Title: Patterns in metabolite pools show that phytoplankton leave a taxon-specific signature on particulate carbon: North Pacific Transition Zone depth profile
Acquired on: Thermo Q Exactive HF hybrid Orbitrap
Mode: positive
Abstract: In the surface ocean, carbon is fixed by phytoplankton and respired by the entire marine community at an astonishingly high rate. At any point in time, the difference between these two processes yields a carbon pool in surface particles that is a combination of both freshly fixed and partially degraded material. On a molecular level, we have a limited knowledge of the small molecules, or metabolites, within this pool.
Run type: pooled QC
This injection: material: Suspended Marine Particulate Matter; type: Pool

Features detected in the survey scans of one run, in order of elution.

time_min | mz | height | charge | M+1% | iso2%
7.85 | 124.112 | 4.1e4 | - | - | -
7.85 | 302.139 | 4.0e4 | - | - | -
7.85 | 297.160 | 3.9e4 | - | - | -
7.85 | 212.258 | 3.3e4 | - | - | -
7.85 | 394.189 | 3.2e4 | - | - | -
7.87 | 281.888 | 4.4e4 | - | - | -
7.87 | 143.067 | 4.4e4 | - | - | -
7.87 | 161.096 | 3.9e4 | - | - | -
7.87 | 121.072 | 3.5e4 | - | - | -
7.88 | 269.088 | 1.2e5 | - | - | -
7.88 | 172.097 | 3.0e4 | - | - | -
7.90 | 183.161 | 9.5e4 | - | - | -
7.90 | 291.070 | 8.2e4 | - | - | -
7.90 | 182.129 | 5.2e4 | - | - | -
7.90 | 194.129 | 4.8e4 | - | - | -
7.90 | 112.062 | 3.7e4 | - | - | -
7.90 | 211.108 | 3.1e4 | - | - | -
7.91 | 179.054 | 4.2e4 | - | - | -
7.91 | 192.139 | 4.0e4 | - | - | -
7.91 | 149.060 | 3.6e4 | - | - | -
7.91 | 251.985 | 3.3e4 | - | - | -
7.93 | 136.076 | 4.3e4 | - | - | -
7.94 | 356.938 | 3.4e4 | - | - | -
7.96 | 174.124 | 4.7e4 | - | - | -
7.96 | 91.095 | 4.2e4 | - | - | -
7.96 | 382.200 | 3.8e4 | - | - | -
7.96 | 279.019 | 3.1e4 | - | - | -
7.97 | 231.029 | 5.5e4 | - | - | -
7.97 | 201.025 | 5.4e4 | - | - | -
7.97 | 150.113 | 4.2e4 | - | - | -
7.97 | 215.103 | 4.1e4 | - | - | -
7.97 | 194.093 | 3.1e4 | - | - | -
7.99 | 105.954 | 1.2e5 | - | - | -
7.99 | 100.059 | 4.7e4 | - | - | -
7.99 | 106.066 | 4.2e4 | - | - | -
7.99 | 155.107 | 3.6e4 | - | - | -
7.99 | 154.061 | 3.2e4 | - | - | -
8.00 | 257.165 | 4.8e4 | - | - | -
8.00 | 93.058 | 4.0e4 | - | - | -
8.02 | 133.076 | 6.8e4 | - | - | -
8.02 | 134.071 | 6.8e4 | - | - | -
8.02 | 227.523 | 4.6e4 | - | - | -
8.02 | 122.097 | 4.5e4 | - | - | -
8.02 | 169.072 | 3.0e4 | - | - | -
8.02 | 340.165 | 3.0e4 | - | - | -
8.03 | 274.151 | 1.1e5 | - | - | -
8.03 | 578.274 | 7.5e4 | - | - | -
8.03 | 152.047 | 7.3e4 | - | - | -
8.03 | 244.119 | 4.5e4 | - | - | -
8.03 | 234.912 | 4.2e4 | - | - | -
8.03 | 113.084 | 4.1e4 | - | - | -
8.03 | 434.168 | 3.7e4 | - | - | -
8.03 | 212.258 | 3.2e4 | - | - | -
8.05 | 397.912 | 6.6e4 | - | - | -
8.05 | 190.050 | 4.6e4 | - | - | -
8.05 | 261.160 | 3.9e4 | - | - | -
8.05 | 313.044 | 3.9e4 | - | - | -
8.05 | 218.129 | 3.6e4 | - | - | -
8.05 | 137.637 | 3.1e4 | - | - | -
8.06 | 175.098 | 5.6e4 | - | - | -
8.06 | 208.116 | 5.6e4 | - | - | -
8.06 | 370.234 | 5.4e4 | - | - | -
8.06 | 277.199 | 5.1e4 | - | - | -
8.06 | 115.095 | 4.1e4 | - | - | -
8.08 | 188.071 | 1.8e5 | 1 | 15 | -
8.08 | 145.076 | 4.5e4 | - | - | -
8.08 | 113.035 | 3.9e4 | - | - | -
8.08 | 361.597 | 3.6e4 | - | - | -
8.09 | 188.038 | 6.5e4 | - | - | -
8.09 | 184.108 | 4.7e4 | - | - | -
8.09 | 95.086 | 4.1e4 | - | - | -
8.09 | 82.066 | 3.6e4 | - | - | -
8.09 | 165.077 | 3.3e4 | - | - | -
8.11 | 145.979 | 1.1e5 | - | - | -
8.11 | 246.134 | 5.5e4 | - | - | -
8.11 | 149.071 | 3.7e4 | - | - | -
8.12 | 173.128 | 3.4e4 | - | - | -
8.14 | 288.290 | 3.8e4 | - | - | -
8.14 | 94.547 | 3.6e4 | - | - | -
8.14 | 181.127 | 3.3e4 | - | - | -
8.14 | 160.108 | 3.2e4 | - | - | -
8.14 | 314.049 | 3.1e4 | - | - | -
8.15 | 72.045 | 6.5e4 | - | - | -
8.15 | 245.150 | 3.8e4 | - | - | -
8.17 | 195.088 | 6.5e4 | - | - | -
8.17 | 266.075 | 4.8e4 | - | - | -
8.17 | 172.110 | 3.3e4 | - | - | -
8.17 | 193.002 | 3.3e4 | - | - | -
8.18 | 455.181 | 7.0e4 | - | - | -
8.18 | 301.140 | 6.9e4 | - | - | -
8.18 | 200.103 | 4.0e4 | - | - | -
8.20 | 424.186 | 1.3e5 | - | - | -
8.20 | 477.163 | 8.3e4 | - | - | -
8.20 | 154.086 | 4.1e4 | - | - | -
8.20 | 153.139 | 3.9e4 | - | - | -
8.20 | 91.030 | 3.8e4 | - | - | -
8.20 | 126.111 | 3.7e4 | - | - | -
8.21 | 199.181 | 4.4e4 | - | - | -
8.21 | 176.118 | 3.4e4 | - | - | -
8.23 | 73.077 | 9.7e4 | - | - | -
8.23 | 187.108 | 9.5e4 | - | - | -
8.23 | 100.040 | 9.3e4 | - | - | -
8.23 | 115.087 | 5.8e4 | - | - | -
8.23 | 179.093 | 5.8e4 | - | - | -
8.23 | 85.051 | 5.5e4 | - | - | -
8.23 | 196.144 | 4.0e4 | - | - | -
8.23 | 194.093 | 3.8e4 | - | - | -
8.24 | 190.108 | 1.7e5 | - | - | -
8.24 | 180.088 | 6.9e4 | - | - | -
8.24 | 216.124 | 3.9e4 | - | - | -
8.24 | 152.118 | 3.8e4 | - | - | -
8.24 | 204.087 | 3.7e4 | - | - | -
8.24 | 133.105 | 3.6e4 | - | - | -
8.24 | 173.092 | 3.6e4 | - | - | -
8.24 | 196.097 | 3.1e4 | - | - | -
8.26 | 158.081 | 1.9e5 | - | - | -
8.26 | 169.109 | 3.5e4 | - | - | -
8.27 | 178.098 | 6.2e4 | - | - | -
8.27 | 434.168 | 4.3e4 | - | - | -
8.27 | 191.129 | 3.1e4 | - | - | -
8.29 | 185.092 | 9.2e4 | - | - | -
8.29 | 167.118 | 4.1e4 | - | - | -
8.29 | 270.148 | 3.7e4 | - | - | -
8.29 | 551.707 | 3.5e4 | - | - | -
8.29 | 468.136 | 3.2e4 | - | - | -
8.30 | 176.111 | 4.9e4 | - | - | -
8.30 | 163.075 | 4.6e4 | - | - | -
8.30 | 100.059 | 3.3e4 | - | - | -
8.32 | 295.117 | 4.9e4 | - | - | -
8.32 | 276.054 | 4.2e4 | - | - | -
8.32 | 107.050 | 3.8e4 | - | - | -
8.32 | 60.056 | 3.6e4 | - | - | -
8.32 | 380.021 | 3.4e4 | - | - | -
8.33 | 178.108 | 6.5e4 | - | - | -
8.33 | 214.127 | 4.8e4 | - | - | -
8.35 | 170.118 | 1.6e5 | - | - | -
8.35 | 160.133 | 1.3e5 | - | - | -
8.35 | 174.113 | 1.1e5 | - | - | -
8.35 | 425.178 | 8.1e4 | - | - | -
8.35 | 156.138 | 3.5e4 | - | - | -
8.36 | 105.074 | 1.2e5 | - | - | -
8.36 | 340.029 | 8.4e4 | - | - | -
8.36 | 195.113 | 4.8e4 | - | - | -
8.36 | 138.091 | 4.1e4 | - | - | -
8.36 | 329.125 | 3.8e4 | - | - | -
8.36 | 154.061 | 3.3e4 | - | - | -
8.36 | 159.113 | 3.2e4 | - | - | -
8.38 | 314.049 | 3.4e4 | - | - | -
8.38 | 130.061 | 3.1e4 | - | - | -
8.38 | 243.593 | 3.0e4 | - | - | -
8.39 | 213.110 | 2.1e5 | - | - | -
8.39 | 153.054 | 1.2e5 | - | - | -
8.39 | 135.030 | 8.1e4 | - | - | -
8.39 | 596.215 | 8.1e4 | - | - | -
8.39 | 209.084 | 7.4e4 | - | - | -
8.39 | 166.050 | 6.2e4 | - | - | -
8.39 | 124.112 | 4.5e4 | - | - | -
8.39 | 130.106 | 3.5e4 | - | - | -
8.41 | 274.057 | 1.8e5 | - | - | -
8.41 | 363.145 | 6.5e4 | - | - | -
8.41 | 257.186 | 5.6e4 | - | - | -
8.41 | 95.086 | 4.1e4 | - | - | -
8.41 | 94.547 | 3.8e4 | - | - | -
8.41 | 146.093 | 3.8e4 | - | - | -
8.41 | 89.080 | 3.3e4 | - | - | -
8.42 | 385.127 | 1.1e5 | - | - | -
8.42 | 328.624 | 1.0e5 | - | - | -
8.42 | 467.133 | 7.9e4 | - | - | -
8.42 | 276.093 | 5.8e4 | - | - | -
8.42 | 153.041 | 5.6e4 | - | - | -
8.42 | 170.065 | 4.4e4 | - | - | -
8.42 | 215.065 | 4.3e4 | - | - | -
8.42 | 110.035 | 4.2e4 | - | - | -
8.42 | 439.211 | 3.4e4 | - | - | -
8.44 | 122.006 | 9.8e4 | - | - | -
8.44 | 181.031 | 8.2e4 | - | - | -
8.44 | 190.013 | 5.6e4 | - | - | -
8.44 | 221.084 | 4.4e4 | - | - | -
8.44 | 172.097 | 3.5e4 | - | - | -
8.44 | 284.295 | 3.4e4 | - | - | -
8.45 | 281.888 | 3.8e4 | - | - | -
8.47 | 190.050 | 6.4e4 | - | - | -
8.47 | 63.058 | 6.2e4 | - | - | -
8.47 | 182.129 | 4.1e4 | - | - | -
8.47 | 98.097 | 3.5e4 | - | - | -
8.48 | 243.026 | 1.1e5 | - | - | -
8.48 | 198.080 | 5.2e4 | - | - | -
8.48 | 149.060 | 4.8e4 | - | - | -
8.48 | 128.107 | 3.5e4 | - | - | -
8.48 | 166.109 | 3.1e4 | - | - | -
8.50 | 146.118 | 1.8e5 | - | - | -
8.50 | 145.050 | 1.0e5 | - | - | -
8.50 | 228.080 | 5.6e4 | - | - | -
8.50 | 115.087 | 5.0e4 | - | - | -
8.50 | 401.139 | 5.0e4 | - | - | -
8.50 | 199.217 | 4.3e4 | - | - | -
8.50 | 176.118 | 3.8e4 | - | - | -
8.50 | 102.034 | 3.4e4 | - | - | -
8.50 | 159.076 | 3.2e4 | - | - | -
8.51 | 313.143 | 4.8e4 | - | - | -
8.51 | 166.083 | 4.2e4 | - | - | -
8.51 | 136.062 | 3.9e4 | - | - | -
8.51 | 85.051 | 3.5e4 | - | - | -
8.53 | 127.050 | 1.0e5 | - | - | -
8.53 | 211.300 | 5.9e4 | - | - | -
8.53 | 212.895 | 5.8e4 | - | - | -
8.53 | 244.118 | 4.7e4 | - | - | -
8.53 | 152.118 | 3.8e4 | - | - | -
8.53 | 138.091 | 3.5e4 | - | - | -
8.53 | 211.144 | 3.3e4 | - | - | -
8.54 | 122.032 | 1.8e5 | - | - | -
8.54 | 315.158 | 1.1e5 | - | - | -
8.54 | 152.047 | 7.6e4 | - | - | -
8.54 | 122.547 | 6.2e4 | - | - | -
8.54 | 277.088 | 6.2e4 | - | - | -
8.54 | 162.103 | 5.9e4 | - | - | -
8.54 | 143.067 | 5.0e4 | - | - | -
8.54 | 411.989 | 4.6e4 | - | - | -
8.54 | 158.154 | 4.4e4 | - | - | -
8.54 | 167.068 | 4.2e4 | - | - | -
8.54 | 150.091 | 3.6e4 | - | - | -
8.56 | 132.965 | 8.2e4 | - | - | -
8.56 | 117.102 | 3.8e4 | - | - | -
8.56 | 202.108 | 3.4e4 | - | - | -
8.56 | 61.011 | 3.2e4 | - | - | -
8.56 | 218.129 | 3.1e4 | - | - | -
8.57 | 153.102 | 6.1e4 | - | - | -
8.57 | 123.055 | 5.5e4 | - | - | -
8.57 | 163.033 | 5.0e4 | - | - | -
8.57 | 93.045 | 4.9e4 | - | - | -
8.57 | 297.160 | 4.0e4 | - | - | -
8.59 | 171.077 | 1.7e5 | - | - | -
8.59 | 275.144 | 6.1e4 | - | - | -
8.59 | 277.199 | 5.3e4 | - | - | -
8.59 | 126.091 | 4.2e4 | - | - | -
8.59 | 144.113 | 4.0e4 | - | - | -
8.59 | 313.044 | 3.9e4 | - | - | -
8.59 | 159.113 | 3.9e4 | - | - | -
8.60 | 200.103 | 4.9e4 | - | - | -
8.62 | 173.092 | 1.8e5 | - | - | -
8.62 | 147.047 | 1.7e5 | - | - | -
8.62 | 278.212 | 7.3e4 | - | - | -
8.62 | 209.092 | 6.9e4 | - | - | -
8.62 | 335.985 | 6.5e4 | - | - | -
8.62 | 313.996 | 3.8e4 | - | - | -
8.62 | 177.077 | 3.7e4 | - | - | -
8.62 | 105.045 | 3.4e4 | - | - | -
8.62 | 112.059 | 3.2e4 | - | - | -
8.63 | 445.274 | 4.0e4 | - | - | -
8.63 | 261.160 | 3.5e4 | - | - | -
8.63 | 356.938 | 3.5e4 | - | - | -
8.63 | 130.065 | 3.1e4 | - | - | -
8.65 | 189.123 | 1.4e5 | - | - | -
8.65 | 169.008 | 5.7e4 | - | - | -
8.65 | 354.051 | 5.4e4 | - | - | -
8.65 | 156.991 | 4.0e4 | - | - | -
8.65 | 154.061 | 3.8e4 | - | - | -
8.65 | 317.171 | 3.7e4 | - | - | -
8.65 | 252.144 | 3.4e4 | - | - | -
8.65 | 524.216 | 3.3e4 | - | - | -
8.68 | 140.038 | 1.4e5 | - | - | -
8.68 | 125.130 | 6.4e4 | - | - | -
8.68 | 337.983 | 5.6e4 | - | - | -
8.68 | 175.087 | 4.6e4 | - | - | -
8.68 | 302.139 | 4.1e4 | - | - | -
8.68 | 226.108 | 4.1e4 | - | - | -
8.68 | 202.108 | 3.4e4 | - | - | -
8.68 | 288.862 | 3.3e4 | - | - | -
8.68 | 176.118 | 3.1e4 | - | - | -
8.69 | 80.132 | 1.5e5 | - | - | -
8.69 | 130.050 | 5.9e4 | - | - | -
8.69 | 144.079 | 5.2e4 | - | - | -
8.69 | 62.044 | 3.3e4 | - | - | -
8.73 | 148.039 | 4.4e4 | - | - | -
8.74 | 130.086 | 2.1e5 | - | - | -
8.74 | 417.896 | 3.3e4 | - | - | -
8.76 | 163.075 | 5.0e4 | - | - | -
8.76 | 249.185 | 3.1e4 | - | - | -
8.76 | 164.093 | 3.1e4 | - | - | -
8.77 | 245.150 | 3.6e4 | - | - | -
8.79 | 141.031 | 2.2e5 | - | - | -
8.79 | 303.155 | 4.0e4 | - | - | -
8.79 | 172.097 | 3.3e4 | - | - | -
8.80 | 228.134 | 9.6e4 | - | - | -
8.80 | 84.045 | 6.7e4 | - | - | -
8.80 | 288.290 | 3.8e4 | - | - | -
8.80 | 142.123 | 3.6e4 | - | - | -
8.82 | 124.897 | 2.1e5 | - | - | -
8.82 | 172.181 | 1.0e5 | - | - | -
8.82 | 73.077 | 8.0e4 | - | - | -
8.82 | 139.059 | 5.6e4 | - | - | -
8.82 | 336.326 | 5.2e4 | - | - | -
8.82 | 109.102 | 4.8e4 | - | - | -
8.82 | 146.092 | 4.6e4 | - | - | -
8.82 | 108.056 | 4.4e4 | - | - | -
8.82 | 136.062 | 4.2e4 | - | - | -
8.82 | 130.061 | 4.2e4 | - | - | -
8.82 | 226.119 | 4.1e4 | - | - | -
8.82 | 149.071 | 3.9e4 | - | - | -
8.82 | 165.077 | 3.9e4 | - | - | -
8.82 | 115.095 | 3.8e4 | - | - | -
8.82 | 135.076 | 3.5e4 | - | - | -
8.82 | 100.059 | 3.4e4 | - | - | -
8.82 | 169.109 | 3.0e4 | - | - | -
8.82 | 212.258 | 3.0e4 | - | - | -
8.86 | 423.027 | 4.7e4 | - | - | -
8.86 | 601.748 | 4.6e4 | - | - | -
8.88 | 506.794 | 5.3e4 | - | - | -
8.88 | 198.113 | 3.9e4 | - | - | -
8.88 | 610.699 | 3.2e4 | - | - | -
8.88 | 191.129 | 3.0e4 | - | - | -
8.89 | 154.134 | 1.7e5 | - | - | -
8.89 | 130.106 | 3.1e4 | - | - | -
8.91 | 283.907 | 1.8e5 | - | - | -
8.91 | 312.888 | 1.1e5 | - | - | -
8.91 | 603.746 | 8.9e4 | - | - | -
8.91 | 137.071 | 8.0e4 | - | - | -
8.91 | 184.108 | 6.7e4 | - | - | -
8.91 | 399.755 | 6.2e4 | - | - | -
8.91 | 153.139 | 3.1e4 | - | - | -
8.92 | 228.981 | 8.7e4 | - | - | -
8.92 | 508.792 | 7.6e4 | - | - | -
8.92 | 609.740 | 5.8e4 | - | - | -
8.92 | 181.108 | 5.4e4 | - | - | -
8.92 | 156.138 | 4.4e4 | - | - | -
8.92 | 440.781 | 3.5e4 | - | - | -
8.92 | 177.055 | 3.1e4 | - | - | -
8.94 | 155.011 | 4.9e4 | - | - | -
8.95 | 285.905 | 1.1e5 | - | - | -
8.95 | 310.890 | 1.1e5 | - | - | -
8.95 | 229.978 | 9.6e4 | - | - | -
8.95 | 425.025 | 8.5e4 | - | - | -
8.95 | 397.757 | 7.7e4 | - | - | -
8.95 | 395.759 | 5.3e4 | - | - | -
8.95 | 299.884 | 4.7e4 | - | - | -
8.95 | 439.211 | 4.6e4 | - | - | -
8.95 | 314.886 | 4.1e4 | - | - | -
8.95 | 208.108 | 3.7e4 | - | - | -
8.95 | 510.789 | 3.5e4 | - | - | -
8.95 | 167.118 | 3.4e4 | - | - | -
8.95 | 358.270 | 3.3e4 | - | - | -
8.97 | 178.107 | 1.8e5 | - | - | -
8.97 | 116.985 | 1.5e5 | - | - | -
8.97 | 605.744 | 1.3e5 | - | - | -
8.97 | 607.742 | 8.7e4 | - | - | -
8.97 | 308.892 | 3.8e4 | - | - | -
8.97 | 504.795 | 3.4e4 | - | - | -
8.97 | 183.113 | 3.2e4 | - | - | -
9.00 | 281.909 | 9.5e4 | - | - | -
9.00 | 226.983 | 9.2e4 | - | - | -
9.00 | 199.181 | 4.1e4 | - | - | -
9.00 | 110.080 | 4.0e4 | - | - | -
9.00 | 185.092 | 3.5e4 | - | - | -
9.00 | 177.077 | 3.1e4 | - | - | -
9.01 | 114.987 | 1.4e5 | - | - | -
9.01 | 184.956 | 6.5e4 | - | - | -
9.01 | 135.092 | 3.0e4 | - | - | -
9.03 | 156.079 | 1.6e5 | - | - | -
9.03 | 110.084 | 1.3e5 | - | - | -
9.03 | 186.954 | 7.4e4 | - | - | -
9.03 | 427.023 | 4.4e4 | - | - | -
9.03 | 422.184 | 3.9e4 | - | - | -
9.03 | 243.134 | 3.5e4 | - | - | -
9.03 | 166.109 | 3.0e4 | - | - | -
9.04 | 243.958 | 9.6e4 | - | - | -
9.04 | 241.960 | 9.3e4 | - | - | -
9.04 | 341.831 | 5.7e4 | - | - | -
9.04 | 339.833 | 5.3e4 | - | - | -
9.04 | 161.092 | 4.7e4 | - | - | -
9.04 | 227.522 | 3.9e4 | - | - | -
9.04 | 144.077 | 3.2e4 | - | - | -
9.06 | 82.066 | 3.5e4 | - | - | -
9.07 | 71.069 | 4.6e4 | - | - | -
9.09 | 117.068 | 3.2e4 | - | - | -
9.12 | 144.102 | 2.0e5 | - | - | -
9.12 | 146.117 | 1.3e5 | - | - | -
9.12 | 327.158 | 1.0e5 | - | - | -
9.12 | 196.097 | 9.5e4 | - | - | -
9.12 | 98.061 | 6.0e4 | - | - | -
9.12 | 76.103 | 5.9e4 | - | - | -
9.12 | 150.092 | 3.9e4 | - | - | -
9.12 | 184.133 | 3.2e4 | - | - | -
9.15 | 164.118 | 4.1e4 | - | - | -
9.15 | 414.939 | 4.0e4 | - | - | -
9.16 | 509.894 | 4.6e4 | - | - | -
9.16 | 145.097 | 4.6e4 | - | - | -
9.16 | 334.202 | 4.0e4 | - | - | -
9.16 | 173.129 | 3.9e4 | - | - | -
9.16 | 279.019 | 3.7e4 | - | - | -
9.16 | 192.123 | 3.6e4 | - | - | -
9.16 | 447.692 | 3.5e4 | - | - | -
9.18 | 366.051 | 1.7e5 | - | - | -
9.18 | 124.112 | 5.0e4 | - | - | -
9.18 | 427.104 | 3.9e4 | - | - | -
9.18 | 329.280 | 3.8e4 | - | - | -
9.18 | 131.163 | 3.2e4 | - | - | -
9.19 | 511.892 | 5.7e4 | - | - | -
9.19 | 257.186 | 5.6e4 | - | - | -
9.19 | 154.072 | 3.5e4 | - | - | -
9.21 | 156.102 | 8.4e4 | - | - | -
